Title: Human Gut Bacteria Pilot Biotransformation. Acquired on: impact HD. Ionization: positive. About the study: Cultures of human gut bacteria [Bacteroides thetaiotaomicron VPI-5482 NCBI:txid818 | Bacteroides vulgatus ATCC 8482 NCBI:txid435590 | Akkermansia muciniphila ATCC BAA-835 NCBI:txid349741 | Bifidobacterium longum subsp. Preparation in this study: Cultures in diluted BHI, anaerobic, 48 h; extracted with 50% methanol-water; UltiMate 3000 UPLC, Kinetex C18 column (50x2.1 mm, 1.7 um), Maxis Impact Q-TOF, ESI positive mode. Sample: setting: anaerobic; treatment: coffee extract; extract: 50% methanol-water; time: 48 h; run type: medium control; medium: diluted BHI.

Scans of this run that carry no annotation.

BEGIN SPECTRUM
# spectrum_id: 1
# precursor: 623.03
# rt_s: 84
331.94 (92);
351.95 (61);
353.94 (60);
393.96 (162);
413.97 (116);
415.96 (106);
455.98 (151);
457.98 (55);
475.99 (189);
477.98 (307);
540.00 (811);
541.00 (84);
558.01 (269);
623.03 (999)
END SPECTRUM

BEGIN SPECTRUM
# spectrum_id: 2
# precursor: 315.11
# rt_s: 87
70.01 (46);
98.93 (402);
104.99 (457);
105.99 (71);
116.94 (104);
134.96 (96);
149.02 (999);
150.03 (65);
176.96 (167);
194.97 (269);
195.98 (67);
197.95 (74);
212.98 (100);
292.97 (80)
END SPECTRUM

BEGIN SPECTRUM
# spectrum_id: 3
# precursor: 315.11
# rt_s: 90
98.93 (431);
101.91 (56);
104.99 (447);
116.94 (179);
134.96 (159);
149.02 (999);
150.03 (140);
152.97 (94);
176.96 (161);
194.97 (305);
197.95 (47);
212.98 (135);
215.96 (44);
292.97 (77)
END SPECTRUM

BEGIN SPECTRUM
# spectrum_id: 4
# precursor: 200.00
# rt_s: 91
71.90 (48);
98.93 (999);
99.93 (37);
116.94 (662);
118.98 (29);
134.96 (348);
136.99 (21);
150.93 (33);
151.93 (21);
152.97 (131);
158.93 (24);
174.96 (25);
176.95 (31);
184.05 (54)
END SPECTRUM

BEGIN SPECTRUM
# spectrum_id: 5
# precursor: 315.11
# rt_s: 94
70.01 (45);
98.93 (316);
104.99 (310);
116.94 (137);
134.96 (103);
149.02 (999);
150.03 (67);
152.97 (35);
176.96 (258);
194.97 (231);
197.02 (38);
197.95 (73);
212.98 (93);
292.97 (59)
END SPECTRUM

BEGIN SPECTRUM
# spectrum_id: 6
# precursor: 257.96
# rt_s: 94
98.93 (999);
101.91 (100);
116.94 (584);
132.92 (432);
134.96 (242);
142.92 (91);
150.93 (382);
152.97 (71);
155.94 (135);
168.95 (62);
173.95 (195);
176.98 (85);
191.94 (59);
200.99 (57)
END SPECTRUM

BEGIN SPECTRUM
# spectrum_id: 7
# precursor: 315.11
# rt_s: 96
98.93 (212);
104.99 (336);
105.99 (68);
116.94 (118);
134.96 (117);
149.02 (999);
150.03 (127);
152.97 (37);
176.96 (177);
194.97 (137);
197.95 (57);
212.98 (85);
274.96 (49);
292.97 (99)
END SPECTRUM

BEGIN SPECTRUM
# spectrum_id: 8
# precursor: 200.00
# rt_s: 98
71.90 (34);
98.93 (999);
116.94 (589);
132.92 (24);
134.96 (311);
150.93 (24);
152.97 (104);
176.95 (27);
184.04 (52)
END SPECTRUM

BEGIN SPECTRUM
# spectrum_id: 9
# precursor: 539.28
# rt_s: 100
70.01 (93);
86.01 (77);
127.05 (999);
155.05 (438);
171.04 (118);
215.11 (720);
216.12 (78);
250.10 (85);
268.11 (176);
325.14 (207);
385.20 (410);
386.20 (116);
482.25 (261);
539.28 (521)
END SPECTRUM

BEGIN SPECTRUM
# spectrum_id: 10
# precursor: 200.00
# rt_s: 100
71.90 (27);
98.93 (999);
116.94 (499);
118.98 (26);
134.92 (22);
134.96 (261);
148.93 (25);
150.93 (30);
152.97 (86);
160.97 (21);
184.04 (40)
END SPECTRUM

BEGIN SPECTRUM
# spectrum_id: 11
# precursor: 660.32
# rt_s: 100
143.04 (100);
171.04 (493);
188.07 (95);
203.11 (118);
256.15 (186);
284.14 (287);
288.10 (90);
300.10 (73);
373.20 (999);
374.20 (112);
543.28 (83);
571.27 (184);
642.31 (68);
660.33 (90)
END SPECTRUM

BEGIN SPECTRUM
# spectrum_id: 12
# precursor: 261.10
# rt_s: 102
70.01 (37);
98.93 (999);
107.01 (113);
116.94 (497);
119.01 (32);
134.96 (282);
136.04 (103);
152.97 (70);
154.04 (66);
176.98 (98);
182.98 (72);
185.96 (71);
194.99 (40);
200.99 (96)
END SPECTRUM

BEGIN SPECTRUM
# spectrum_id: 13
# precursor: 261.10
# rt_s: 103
98.93 (999);
107.00 (176);
116.94 (581);
134.96 (232);
136.04 (254);
152.97 (84);
154.04 (83);
155.05 (68);
157.98 (59);
158.96 (91);
176.98 (70);
182.98 (57);
194.99 (62);
200.99 (134)
END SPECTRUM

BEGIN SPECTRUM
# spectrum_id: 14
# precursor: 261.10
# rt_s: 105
70.01 (48);
98.93 (999);
99.93 (31);
107.00 (54);
116.94 (615);
134.96 (235);
136.04 (103);
152.97 (58);
158.96 (38);
176.98 (38);
185.96 (39);
194.99 (70);
200.99 (84);
261.10 (30)
END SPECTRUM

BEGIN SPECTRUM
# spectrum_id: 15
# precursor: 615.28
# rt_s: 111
70.01 (37);
129.06 (57);
150.02 (47);
209.06 (82);
240.11 (120);
247.09 (999);
248.10 (82);
249.09 (42);
286.12 (65);
351.15 (119);
358.13 (49);
369.17 (238);
466.22 (39);
615.28 (284)
END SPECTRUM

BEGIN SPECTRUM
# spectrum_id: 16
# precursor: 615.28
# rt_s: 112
70.01 (44);
129.06 (127);
150.02 (91);
181.07 (59);
209.06 (117);
222.10 (50);
240.11 (149);
247.09 (999);
248.09 (109);
249.09 (51);
351.15 (131);
369.17 (214);
370.17 (34);
615.28 (221)
END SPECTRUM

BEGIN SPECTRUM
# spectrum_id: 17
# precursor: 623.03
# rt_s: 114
331.94 (101);
351.95 (51);
353.94 (54);
393.96 (159);
413.97 (123);
415.96 (120);
455.98 (134);
457.98 (46);
475.99 (163);
477.98 (318);
540.00 (821);
541.01 (116);
558.01 (287);
623.03 (999)
END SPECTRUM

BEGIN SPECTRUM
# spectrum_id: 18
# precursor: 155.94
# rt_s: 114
70.90 (162);
72.88 (648);
78.97 (999);
84.99 (59);
90.90 (595);
98.93 (362);
100.90 (152);
108.91 (194);
113.92 (53);
116.94 (244);
131.94 (56);
132.92 (457);
134.96 (96);
150.93 (409)
END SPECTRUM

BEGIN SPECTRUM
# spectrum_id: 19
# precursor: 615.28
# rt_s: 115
70.01 (69);
129.06 (132);
150.02 (105);
209.07 (71);
222.10 (78);
240.11 (94);
241.11 (60);
247.09 (999);
248.09 (123);
249.09 (52);
286.12 (72);
351.15 (105);
369.17 (143);
615.28 (276)
END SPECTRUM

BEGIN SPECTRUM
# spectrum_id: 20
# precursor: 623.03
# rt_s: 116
289.93 (45);
331.94 (103);
351.95 (77);
393.96 (178);
413.97 (133);
415.96 (104);
455.98 (149);
457.98 (59);
475.99 (170);
477.98 (343);
540.00 (970);
541.01 (109);
558.01 (282);
623.03 (999)
END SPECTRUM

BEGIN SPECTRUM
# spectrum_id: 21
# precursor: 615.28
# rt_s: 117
70.01 (54);
110.03 (61);
129.06 (133);
195.08 (64);
240.11 (260);
241.12 (112);
244.11 (57);
247.09 (999);
248.09 (141);
249.08 (146);
351.16 (163);
369.17 (242);
615.28 (408)
END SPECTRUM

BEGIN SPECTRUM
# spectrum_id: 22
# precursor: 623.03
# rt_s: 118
289.92 (53);
331.94 (99);
351.95 (62);
393.96 (182);
413.97 (119);
415.96 (110);
455.98 (172);
457.98 (45);
475.99 (202);
477.98 (299);
540.00 (797);
541.01 (102);
558.01 (309);
623.03 (999)
END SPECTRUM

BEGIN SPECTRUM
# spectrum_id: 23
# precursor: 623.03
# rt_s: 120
289.92 (54);
331.94 (74);
351.95 (57);
393.96 (173);
413.97 (105);
415.96 (120);
455.98 (149);
457.98 (51);
475.99 (160);
477.98 (280);
540.00 (788);
541.00 (109);
558.01 (294);
623.03 (999)
END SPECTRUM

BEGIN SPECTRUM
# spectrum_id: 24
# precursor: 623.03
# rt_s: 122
289.92 (53);
331.94 (76);
351.95 (62);
393.96 (170);
413.97 (116);
415.96 (106);
455.98 (138);
475.99 (141);
477.98 (279);
540.00 (789);
541.01 (96);
558.01 (280);
559.02 (45);
623.03 (999)
END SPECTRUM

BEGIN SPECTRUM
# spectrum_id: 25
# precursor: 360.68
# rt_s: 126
84.03 (159);
104.99 (170);
110.03 (999);
116.03 (409);
129.06 (539);
163.04 (271);
176.08 (154);
223.13 (102);
226.10 (110);
235.10 (165);
251.13 (107);
289.14 (100);
292.97 (121);
337.14 (105)
END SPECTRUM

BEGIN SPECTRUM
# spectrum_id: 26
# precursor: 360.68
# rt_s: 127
84.03 (203);
110.03 (914);
116.03 (679);
129.06 (999);
130.07 (128);
163.04 (122);
176.08 (193);
223.13 (139);
226.09 (147);
235.10 (106);
289.14 (120);
292.97 (128);
337.14 (144);
360.68 (109)
END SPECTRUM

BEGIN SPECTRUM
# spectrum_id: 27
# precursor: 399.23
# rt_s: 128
86.05 (157);
112.05 (155);
115.04 (190);
129.03 (113);
132.06 (115);
181.07 (207);
209.07 (236);
226.10 (104);
227.08 (125);
240.12 (144);
268.12 (148);
271.16 (139);
286.13 (999);
399.22 (475)
END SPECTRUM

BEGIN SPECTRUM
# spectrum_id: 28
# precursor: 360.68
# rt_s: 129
70.01 (96);
84.00 (118);
84.03 (179);
110.03 (999);
116.03 (565);
129.06 (746);
166.03 (180);
176.08 (129);
226.09 (130);
235.09 (104);
251.13 (92);
289.14 (142);
337.14 (123);
355.15 (114)
END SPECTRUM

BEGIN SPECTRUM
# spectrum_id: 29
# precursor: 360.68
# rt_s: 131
70.01 (152);
83.99 (162);
84.03 (238);
104.99 (139);
110.03 (999);
116.03 (658);
129.06 (880);
176.09 (228);
181.03 (134);
223.13 (132);
226.09 (152);
235.09 (124);
274.96 (158);
289.14 (190)
END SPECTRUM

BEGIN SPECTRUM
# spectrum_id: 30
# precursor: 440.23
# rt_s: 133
70.01 (205);
83.99 (107);
86.01 (218);
110.03 (209);
127.05 (534);
143.04 (380);
155.05 (999);
171.04 (305);
175.09 (167);
240.15 (103);
299.64 (105);
343.16 (104);
416.22 (574);
425.20 (185)
END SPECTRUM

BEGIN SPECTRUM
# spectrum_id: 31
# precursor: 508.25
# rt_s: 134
86.05 (81);
110.03 (999);
111.03 (61);
138.03 (71);
156.04 (79);
209.08 (85);
227.09 (529);
228.09 (53);
391.20 (267);
392.20 (76);
419.20 (189);
437.21 (50);
490.24 (37);
508.25 (506)
END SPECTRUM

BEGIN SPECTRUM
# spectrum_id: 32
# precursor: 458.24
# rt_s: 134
70.01 (189);
83.99 (75);
86.05 (72);
127.05 (66);
129.06 (73);
155.04 (99);
187.08 (79);
195.05 (156);
203.07 (199);
213.06 (67);
215.11 (999);
216.12 (205);
326.12 (62);
429.19 (72)
END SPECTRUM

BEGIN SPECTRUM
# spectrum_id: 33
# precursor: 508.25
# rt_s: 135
86.05 (98);
110.03 (999);
111.03 (84);
166.03 (36);
209.08 (97);
227.09 (515);
228.09 (66);
241.04 (40);
391.20 (227);
392.20 (44);
419.20 (162);
420.20 (40);
437.20 (41);
508.25 (341)
END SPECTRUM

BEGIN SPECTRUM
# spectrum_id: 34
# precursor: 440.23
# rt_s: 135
70.01 (219);
86.01 (202);
110.03 (112);
127.05 (777);
143.04 (251);
155.05 (999);
156.05 (134);
171.04 (296);
183.12 (184);
208.59 (114);
268.15 (132);
284.10 (108);
399.19 (132);
416.22 (251)
END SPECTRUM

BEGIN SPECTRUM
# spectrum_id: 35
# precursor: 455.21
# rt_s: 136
70.01 (162);
84.00 (41);
127.05 (73);
143.04 (35);
155.05 (35);
167.05 (122);
169.10 (83);
171.04 (62);
195.05 (76);
213.06 (37);
215.11 (999);
216.12 (113);
241.06 (68);
245.09 (41)
END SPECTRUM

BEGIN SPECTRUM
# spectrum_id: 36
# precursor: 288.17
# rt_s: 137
69.01 (77);
72.03 (107);
84.03 (49);
86.05 (999);
87.05 (67);
98.93 (45);
110.03 (61);
118.04 (196);
129.06 (383);
130.02 (41);
130.06 (43);
143.08 (85);
152.91 (44);
175.08 (296)
END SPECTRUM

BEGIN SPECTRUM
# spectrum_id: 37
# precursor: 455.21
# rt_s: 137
70.01 (260);
86.01 (80);
127.05 (101);
129.06 (99);
130.01 (83);
143.05 (113);
155.05 (130);
171.04 (155);
195.05 (95);
215.11 (999);
216.12 (169);
241.06 (89);
247.09 (86);
252.95 (101)
END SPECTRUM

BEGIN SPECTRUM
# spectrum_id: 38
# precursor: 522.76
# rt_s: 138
70.01 (191);
84.03 (232);
86.05 (548);
131.08 (251);
148.02 (368);
157.06 (172);
185.06 (365);
235.07 (419);
240.11 (261);
242.13 (265);
332.13 (999);
333.13 (168);
444.24 (233);
472.23 (292)
END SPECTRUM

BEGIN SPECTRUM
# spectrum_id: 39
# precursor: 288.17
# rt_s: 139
69.02 (72);
70.01 (54);
72.03 (166);
83.01 (64);
86.01 (50);
86.05 (999);
98.93 (42);
110.03 (99);
116.03 (52);
118.04 (152);
119.04 (42);
129.06 (269);
143.08 (114);
175.08 (165)
END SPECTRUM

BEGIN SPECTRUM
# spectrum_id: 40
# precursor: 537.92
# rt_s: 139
86.01 (131);
143.04 (204);
145.02 (317);
158.06 (130);
171.04 (453);
173.02 (303);
175.09 (171);
208.59 (259);
288.06 (262);
327.16 (127);
331.15 (326);
399.19 (321);
416.22 (999);
417.22 (163)
END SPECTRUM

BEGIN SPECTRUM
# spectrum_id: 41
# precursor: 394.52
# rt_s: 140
70.01 (315);
84.00 (473);
84.03 (355);
102.01 (433);
110.03 (999);
129.06 (474);
130.01 (480);
148.02 (581);
178.10 (337);
223.13 (959);
251.13 (254);
361.19 (372);
376.18 (211);
379.20 (204)
END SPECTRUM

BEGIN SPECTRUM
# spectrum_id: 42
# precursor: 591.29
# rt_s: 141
110.03 (330);
157.06 (172);
185.06 (160);
223.13 (376);
235.07 (225);
251.13 (364);
332.13 (999);
333.13 (190);
361.18 (165);
376.18 (112);
379.20 (148);
411.72 (114);
424.71 (301);
591.29 (417)
END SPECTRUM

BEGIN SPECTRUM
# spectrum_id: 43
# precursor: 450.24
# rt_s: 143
129.06 (157);
164.07 (137);
175.08 (206);
212.10 (157);
221.10 (152);
230.12 (999);
249.10 (143);
253.10 (780);
261.10 (214);
283.11 (255);
301.12 (176);
366.19 (586);
378.19 (451);
396.20 (183)
END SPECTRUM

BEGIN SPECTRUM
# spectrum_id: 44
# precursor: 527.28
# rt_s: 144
110.03 (105);
127.05 (191);
129.06 (155);
155.05 (318);
156.04 (128);
169.10 (99);
171.04 (335);
187.08 (999);
188.08 (129);
203.08 (181);
244.11 (188);
337.09 (154);
357.17 (870);
358.16 (135)
END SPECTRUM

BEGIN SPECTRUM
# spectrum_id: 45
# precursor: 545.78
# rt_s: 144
70.01 (235);
127.05 (412);
155.05 (367);
203.07 (999);
216.10 (110);
242.09 (184);
260.10 (639);
261.11 (176);
295.14 (130);
366.68 (195);
402.22 (114);
456.24 (129);
493.26 (185);
511.27 (212)
END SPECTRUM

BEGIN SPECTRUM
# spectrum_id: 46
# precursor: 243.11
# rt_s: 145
84.00 (148);
86.05 (134);
98.93 (999);
116.94 (349);
134.96 (334);
152.97 (122);
157.05 (95);
167.04 (179);
172.08 (164);
182.07 (293);
182.98 (184);
185.96 (290);
200.95 (118);
200.99 (235)
END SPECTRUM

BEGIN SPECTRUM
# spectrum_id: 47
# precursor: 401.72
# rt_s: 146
70.01 (247);
84.03 (287);
129.06 (258);
130.01 (233);
136.04 (397);
147.04 (512);
181.10 (177);
227.08 (270);
233.11 (206);
244.11 (999);
261.10 (212);
281.18 (152);
299.19 (332);
396.25 (179)
END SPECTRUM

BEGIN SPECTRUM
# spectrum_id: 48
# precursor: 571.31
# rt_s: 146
70.01 (63);
86.05 (67);
127.05 (49);
133.02 (101);
155.05 (85);
213.06 (139);
215.11 (412);
216.12 (45);
225.10 (41);
230.09 (999);
231.09 (172);
243.11 (262);
244.11 (99);
428.20 (70)
END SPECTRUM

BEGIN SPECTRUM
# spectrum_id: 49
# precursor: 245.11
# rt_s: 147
86.05 (150);
130.03 (315);
156.05 (139);
157.05 (305);
167.04 (362);
168.05 (331);
170.06 (288);
171.07 (355);
172.08 (840);
182.07 (999);
182.98 (139);
185.96 (214);
200.99 (189);
228.08 (228)
END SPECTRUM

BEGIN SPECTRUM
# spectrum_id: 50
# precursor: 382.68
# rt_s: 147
70.01 (190);
102.01 (214);
129.06 (220);
147.08 (260);
167.05 (555);
178.02 (192);
185.06 (277);
195.05 (319);
196.03 (329);
213.06 (184);
217.11 (226);
244.14 (999);
245.10 (235);
264.11 (237)
END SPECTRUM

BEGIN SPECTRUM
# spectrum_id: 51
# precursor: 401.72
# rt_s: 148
70.01 (304);
84.03 (297);
129.06 (288);
130.01 (210);
136.04 (521);
147.04 (398);
181.10 (231);
227.08 (308);
233.10 (296);
244.11 (999);
261.10 (146);
281.18 (235);
299.19 (275);
396.25 (211)
END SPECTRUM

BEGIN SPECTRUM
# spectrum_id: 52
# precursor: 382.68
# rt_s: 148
70.01 (203);
84.03 (115);
102.01 (113);
110.03 (126);
115.00 (120);
129.06 (198);
130.05 (154);
147.08 (130);
167.05 (310);
178.02 (132);
195.05 (214);
196.03 (302);
217.11 (340);
244.14 (999)
END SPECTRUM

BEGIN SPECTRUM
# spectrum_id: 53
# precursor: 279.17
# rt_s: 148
70.01 (80);
84.03 (196);
86.05 (130);
98.93 (368);
116.03 (459);
116.94 (208);
129.06 (999);
134.96 (124);
176.96 (147);
194.97 (160);
212.98 (89);
227.12 (82);
230.13 (251);
256.14 (185)
END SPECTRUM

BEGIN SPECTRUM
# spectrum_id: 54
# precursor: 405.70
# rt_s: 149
70.01 (177);
86.05 (108);
120.04 (123);
129.06 (181);
136.04 (999);
137.04 (143);
147.01 (235);
147.04 (278);
187.08 (126);
227.08 (159);
230.12 (194);
240.11 (105);
244.11 (659);
323.19 (162)
END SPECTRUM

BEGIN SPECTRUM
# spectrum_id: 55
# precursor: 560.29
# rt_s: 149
70.01 (87);
86.05 (108);
127.05 (231);
129.06 (238);
155.05 (194);
171.04 (135);
203.08 (257);
212.11 (76);
217.09 (999);
218.10 (181);
230.13 (171);
231.07 (539);
311.19 (107);
329.20 (249)
END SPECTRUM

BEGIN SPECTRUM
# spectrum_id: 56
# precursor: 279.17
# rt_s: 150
84.03 (292);
86.05 (111);
98.93 (624);
116.03 (333);
116.94 (485);
129.06 (999);
130.06 (100);
134.96 (143);
158.96 (106);
176.96 (180);
194.97 (300);
210.13 (105);
230.12 (146);
256.14 (153)
END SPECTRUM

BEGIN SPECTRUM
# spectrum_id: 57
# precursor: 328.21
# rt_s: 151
70.01 (307);
72.03 (121);
86.05 (73);
136.04 (33);
149.02 (102);
169.10 (101);
183.12 (69);
185.13 (41);
192.93 (77);
210.95 (68);
229.13 (999);
230.13 (103);
231.10 (36);
251.95 (49)
END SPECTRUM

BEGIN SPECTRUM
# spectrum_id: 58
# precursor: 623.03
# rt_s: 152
289.93 (62);
331.94 (84);
393.96 (117);
413.97 (105);
415.96 (97);
455.98 (137);
457.98 (53);
475.99 (178);
477.98 (332);
478.98 (53);
540.00 (796);
541.01 (80);
558.01 (277);
623.03 (999)
END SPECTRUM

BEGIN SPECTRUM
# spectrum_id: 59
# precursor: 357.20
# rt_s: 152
83.99 (371);
84.03 (254);
86.05 (353);
115.04 (212);
129.06 (999);
130.01 (221);
148.02 (460);
198.09 (211);
226.09 (705);
228.15 (214);
278.61 (248);
301.61 (260);
334.13 (310);
335.08 (210)
END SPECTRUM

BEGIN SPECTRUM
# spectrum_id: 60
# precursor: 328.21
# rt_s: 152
70.01 (332);
72.03 (87);
86.05 (62);
110.03 (107);
120.04 (66);
129.06 (91);
149.02 (78);
169.10 (264);
183.12 (48);
197.10 (59);
210.95 (57);
229.13 (999);
230.13 (100);
231.14 (54)
END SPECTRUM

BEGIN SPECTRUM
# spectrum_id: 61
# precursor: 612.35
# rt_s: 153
86.05 (64);
120.04 (49);
129.06 (62);
143.08 (90);
175.08 (56);
240.12 (70);
268.12 (89);
308.12 (43);
393.21 (171);
409.23 (42);
421.21 (48);
438.26 (43);
537.31 (65);
612.35 (999)
END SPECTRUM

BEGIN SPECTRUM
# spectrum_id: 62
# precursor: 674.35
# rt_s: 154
70.01 (22);
143.08 (33);
147.04 (117);
171.08 (30);
227.08 (40);
233.11 (150);
244.11 (999);
245.11 (104);
261.10 (108);
262.11 (21);
268.15 (49);
407.18 (47);
504.24 (189);
505.24 (46)
END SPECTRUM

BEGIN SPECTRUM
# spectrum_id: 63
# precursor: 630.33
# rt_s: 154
129.06 (61);
147.04 (167);
227.08 (56);
240.11 (105);
244.11 (999);
245.11 (151);
337.17 (47);
359.20 (42);
369.18 (88);
387.19 (86);
391.19 (99);
392.19 (30);
484.25 (43);
630.32 (284)
END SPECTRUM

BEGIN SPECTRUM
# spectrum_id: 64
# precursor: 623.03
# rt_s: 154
331.94 (67);
351.95 (48);
353.94 (40);
393.96 (141);
413.97 (112);
415.96 (111);
455.98 (144);
457.98 (47);
475.99 (169);
477.98 (280);
540.00 (778);
541.00 (78);
558.01 (285);
623.03 (999)
END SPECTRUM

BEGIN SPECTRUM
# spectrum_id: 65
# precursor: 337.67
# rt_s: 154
70.01 (568);
72.03 (192);
116.03 (272);
130.01 (339);
136.04 (543);
143.08 (721);
147.04 (542);
179.93 (197);
197.95 (309);
215.96 (338);
227.08 (395);
233.10 (588);
244.11 (999);
261.10 (275)
END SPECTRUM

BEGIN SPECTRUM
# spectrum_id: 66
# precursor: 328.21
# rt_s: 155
70.01 (440);
72.03 (162);
84.00 (115);
86.05 (136);
136.04 (148);
149.02 (184);
150.93 (109);
169.10 (188);
183.12 (143);
192.94 (127);
210.94 (129);
215.12 (86);
229.13 (999);
230.14 (98)
END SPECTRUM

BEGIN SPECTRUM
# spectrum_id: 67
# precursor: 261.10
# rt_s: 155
98.93 (999);
110.03 (50);
114.01 (46);
116.94 (491);
120.04 (183);
134.96 (291);
152.97 (98);
158.96 (77);
170.04 (135);
176.98 (62);
182.98 (52);
185.96 (62);
194.99 (48);
200.99 (101)
END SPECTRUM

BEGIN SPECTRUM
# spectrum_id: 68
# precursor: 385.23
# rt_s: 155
70.01 (200);
86.05 (104);
110.03 (28);
127.05 (400);
143.08 (39);
155.05 (417);
156.05 (32);
169.10 (78);
171.08 (28);
215.11 (999);
216.12 (115);
255.11 (55);
272.14 (238);
273.14 (34)
END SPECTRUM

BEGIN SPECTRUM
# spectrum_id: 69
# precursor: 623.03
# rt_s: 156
289.93 (52);
331.94 (59);
351.95 (55);
393.96 (145);
413.97 (104);
415.96 (102);
455.98 (149);
457.98 (48);
475.99 (153);
477.98 (273);
540.00 (820);
541.01 (86);
558.01 (297);
623.03 (999)
END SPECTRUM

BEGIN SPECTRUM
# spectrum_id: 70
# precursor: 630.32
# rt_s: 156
70.01 (116);
147.04 (201);
227.09 (248);
229.13 (523);
244.11 (999);
245.11 (120);
255.09 (285);
272.12 (361);
325.14 (138);
375.17 (123);
386.14 (119);
518.24 (281);
614.30 (381);
630.32 (333)
END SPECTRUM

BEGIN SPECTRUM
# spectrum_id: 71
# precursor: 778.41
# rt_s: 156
127.05 (77);
155.05 (231);
187.08 (92);
250.13 (71);
268.11 (72);
325.14 (62);
357.16 (178);
422.23 (82);
454.22 (629);
455.22 (158);
511.25 (405);
512.25 (84);
592.30 (80);
778.41 (999)
END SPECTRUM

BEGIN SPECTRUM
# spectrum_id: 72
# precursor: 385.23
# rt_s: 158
70.01 (281);
86.05 (102);
110.03 (69);
127.05 (470);
143.08 (40);
155.05 (393);
169.10 (93);
171.08 (45);
215.11 (999);
216.12 (94);
226.13 (40);
236.60 (51);
266.11 (49);
272.14 (258)
END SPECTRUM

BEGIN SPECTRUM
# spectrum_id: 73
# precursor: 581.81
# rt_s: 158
143.08 (450);
155.05 (196);
171.04 (390);
183.12 (308);
268.11 (181);
353.21 (265);
381.21 (117);
411.72 (442);
412.22 (220);
438.23 (143);
496.76 (999);
497.26 (677);
497.76 (176);
555.29 (345)
END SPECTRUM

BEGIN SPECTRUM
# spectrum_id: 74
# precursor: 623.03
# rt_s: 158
289.92 (45);
331.94 (65);
351.95 (59);
393.96 (124);
413.97 (101);
415.96 (99);
455.98 (124);
475.99 (137);
477.98 (333);
540.00 (793);
541.01 (97);
558.01 (253);
559.02 (37);
623.03 (999)
END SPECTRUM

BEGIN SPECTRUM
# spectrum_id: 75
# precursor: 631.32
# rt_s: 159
70.01 (141);
155.05 (276);
186.09 (239);
227.09 (116);
229.13 (167);
243.11 (135);
244.11 (147);
272.12 (160);
284.11 (586);
415.21 (852);
416.21 (354);
518.23 (130);
614.29 (127);
631.32 (999)
END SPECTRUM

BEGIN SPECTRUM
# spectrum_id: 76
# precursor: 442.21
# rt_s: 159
83.99 (437);
86.05 (410);
102.01 (407);
110.03 (968);
116.03 (556);
129.06 (551);
140.03 (454);
173.06 (301);
203.08 (999);
217.06 (843);
227.04 (304);
235.10 (422);
245.05 (760);
253.11 (519)
END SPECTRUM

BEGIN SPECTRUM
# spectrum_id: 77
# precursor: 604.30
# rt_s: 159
136.04 (518);
169.10 (468);
197.10 (559);
227.08 (559);
233.11 (699);
261.10 (999);
262.11 (169);
326.16 (898);
360.18 (345);
441.23 (349);
461.23 (184);
489.23 (713);
490.23 (265);
604.30 (536)
END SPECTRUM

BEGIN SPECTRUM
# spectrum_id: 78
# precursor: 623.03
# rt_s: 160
331.94 (74);
351.95 (40);
353.94 (43);
393.96 (145);
413.97 (95);
415.96 (117);
455.98 (126);
457.98 (55);
475.99 (139);
477.98 (304);
540.00 (743);
541.01 (86);
558.02 (256);
623.03 (999)
END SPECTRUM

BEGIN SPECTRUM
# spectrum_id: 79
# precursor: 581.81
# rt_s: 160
86.01 (165);
143.08 (502);
155.05 (203);
171.04 (550);
183.12 (437);
302.15 (338);
353.20 (320);
411.72 (394);
412.22 (252);
496.76 (999);
497.26 (608);
497.76 (188);
555.29 (371);
556.29 (189)
END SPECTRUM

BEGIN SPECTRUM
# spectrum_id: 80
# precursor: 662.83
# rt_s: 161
110.03 (367);
116.03 (212);
203.07 (999);
231.07 (689);
235.10 (216);
245.05 (381);
253.11 (425);
346.11 (289);
475.16 (283);
547.78 (173);
560.26 (160);
591.29 (181);
605.29 (196);
662.83 (889)
END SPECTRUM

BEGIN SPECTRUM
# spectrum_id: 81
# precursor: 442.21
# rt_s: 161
83.99 (336);
86.05 (412);
102.01 (572);
110.03 (999);
116.03 (673);
129.06 (565);
140.03 (431);
173.06 (441);
199.04 (291);
203.08 (900);
217.06 (795);
235.10 (386);
245.05 (771);
253.11 (375)
END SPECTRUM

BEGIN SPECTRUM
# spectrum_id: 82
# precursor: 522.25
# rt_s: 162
70.01 (74);
86.01 (323);
129.06 (124);
136.04 (326);
143.04 (361);
147.04 (141);
155.05 (93);
171.04 (422);
189.09 (108);
193.07 (154);
244.11 (105);
302.15 (999);
303.16 (253);
337.09 (113)
END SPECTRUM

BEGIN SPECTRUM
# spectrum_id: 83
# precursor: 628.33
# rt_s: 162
70.01 (106);
102.01 (104);
155.05 (504);
159.04 (135);
186.09 (139);
229.13 (169);
243.11 (165);
261.12 (123);
268.11 (101);
284.11 (799);
302.12 (125);
415.21 (999);
416.22 (168);
625.04 (118)
END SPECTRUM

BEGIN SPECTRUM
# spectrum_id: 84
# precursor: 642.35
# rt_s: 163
70.01 (84);
115.04 (121);
143.08 (75);
198.10 (255);
226.09 (958);
227.10 (125);
258.09 (75);
355.15 (400);
356.15 (88);
357.16 (152);
375.18 (97);
455.21 (175);
472.23 (999);
473.24 (245)
END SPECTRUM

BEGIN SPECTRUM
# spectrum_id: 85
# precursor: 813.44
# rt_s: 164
183.12 (157);
211.12 (220);
217.09 (420);
286.12 (124);
294.16 (173);
312.18 (848);
313.18 (130);
318.15 (356);
496.27 (100);
528.30 (999);
529.30 (269);
597.32 (524);
598.33 (181);
813.44 (227)
END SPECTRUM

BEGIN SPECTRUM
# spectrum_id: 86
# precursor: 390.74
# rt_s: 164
70.01 (357);
84.03 (295);
112.03 (367);
129.06 (283);
130.01 (205);
147.04 (999);
148.99 (396);
169.10 (205);
183.12 (304);
197.14 (260);
227.08 (356);
244.11 (758);
271.14 (436);
341.24 (314)
END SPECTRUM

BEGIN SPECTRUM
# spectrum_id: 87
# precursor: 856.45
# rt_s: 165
186.09 (90);
284.11 (555);
285.11 (85);
369.20 (175);
397.20 (496);
398.20 (105);
468.27 (68);
496.27 (357);
497.28 (76);
610.32 (118);
643.33 (999);
644.33 (300);
709.39 (70);
856.45 (180)
END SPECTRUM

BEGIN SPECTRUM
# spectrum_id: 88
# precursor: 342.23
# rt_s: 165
70.01 (271);
84.03 (48);
86.05 (94);
104.99 (66);
110.03 (255);
120.04 (81);
136.04 (30);
163.04 (43);
183.12 (83);
211.12 (44);
229.13 (999);
230.13 (82);
239.60 (49);
244.14 (68)
END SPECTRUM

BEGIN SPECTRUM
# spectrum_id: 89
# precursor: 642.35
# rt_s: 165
86.05 (103);
115.04 (128);
143.08 (113);
198.09 (262);
226.09 (873);
229.10 (118);
314.16 (105);
355.15 (424);
357.16 (146);
375.18 (173);
455.21 (253);
472.23 (999);
473.24 (280);
525.26 (112)
END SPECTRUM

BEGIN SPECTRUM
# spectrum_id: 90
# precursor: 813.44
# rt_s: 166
211.12 (113);
217.09 (126);
244.11 (999);
245.11 (113);
291.16 (98);
293.17 (109);
312.18 (261);
321.17 (174);
440.24 (410);
487.29 (211);
517.30 (304);
528.30 (264);
597.32 (162);
760.43 (111)
END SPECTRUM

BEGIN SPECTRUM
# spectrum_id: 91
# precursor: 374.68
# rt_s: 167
70.01 (152);
102.01 (100);
104.01 (105);
129.06 (128);
130.05 (128);
147.08 (321);
167.05 (814);
185.06 (457);
217.11 (242);
226.13 (124);
233.07 (251);
244.14 (999);
244.63 (106);
245.15 (131)
END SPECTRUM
